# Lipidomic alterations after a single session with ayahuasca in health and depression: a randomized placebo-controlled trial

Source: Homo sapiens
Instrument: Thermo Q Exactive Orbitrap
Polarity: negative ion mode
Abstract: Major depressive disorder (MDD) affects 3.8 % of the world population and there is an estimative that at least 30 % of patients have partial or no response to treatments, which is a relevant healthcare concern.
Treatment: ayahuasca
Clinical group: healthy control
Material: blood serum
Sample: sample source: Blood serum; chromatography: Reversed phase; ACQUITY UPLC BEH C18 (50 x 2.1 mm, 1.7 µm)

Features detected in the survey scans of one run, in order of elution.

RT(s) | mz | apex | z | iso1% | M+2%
790 | 158.9755 | 1.4e6 | - | - | -
790 | 198.0523 | 5.5e5 | - | - | -
790 | 204.9938 | 4.6e5 | - | - | -
791 | 119.9470 | 2.5e6 | - | - | -
791 | 202.9969 | 1.1e6 | - | - | -
791 | 115.9208 | 9.6e5 | - | - | -
791 | 519.2794 | 9.6e5 | - | - | -
792 | 269.0885 | 1.4e6 | - | - | -
792 | 229.1081 | 6.8e5 | - | - | -
793 | 159.0663 | 1.3e6 | - | - | -
793 | 173.0455 | 1.1e6 | - | - | -
793 | 137.0275 | 7.2e5 | - | - | -
795 | 465.3075 | 1.8e7 | 1 | 30 | 6
795 | 223.0201 | 4.1e6 | - | - | -
795 | 405.2863 | 6.0e5 | 1 | 32 | -
796 | 362.9818 | 8.4e5 | - | - | -
796 | 143.0350 | 7.3e5 | - | - | -
796 | 280.9794 | 6.2e5 | - | - | -
796 | 145.0506 | 3.4e6 | 1 | 8 | -
796 | 116.9726 | 3.0e6 | - | - | -
796 | 387.0263 | 2.1e6 | 1 | 13 | -
796 | 157.0506 | 1.7e6 | - | - | -
796 | 121.9441 | 8.9e5 | - | - | -
796 | 239.0537 | 5.7e5 | - | - | -
797 | 141.0170 | 7.2e7 | 1 | 4 | -
797 | 305.0233 | 4.2e6 | 1 | 10 | -
797 | 143.9914 | 2.6e6 | - | - | -
797 | 356.9649 | 2.0e6 | 1 | 9 | -
797 | 274.9620 | 1.9e6 | - | - | -
797 | 383.9839 | 1.0e6 | - | - | -
797 | 469.0294 | 8.5e5 | - | - | -
797 | 574.9667 | 4.6e5 | - | - | -
798 | 192.9586 | 7.1e6 | - | - | -
798 | 545.0157 | 1.7e6 | 1 | 21 | -
798 | 301.9807 | 1.4e6 | - | - | -
798 | 438.9678 | 1.2e6 | - | - | -
798 | 118.9696 | 1.1e6 | - | - | -
798 | 227.0530 | 6.6e5 | - | - | -
798 | 520.9707 | 6.4e5 | - | - | -
798 | 464.0157 | 6.3e5 | - | - | -
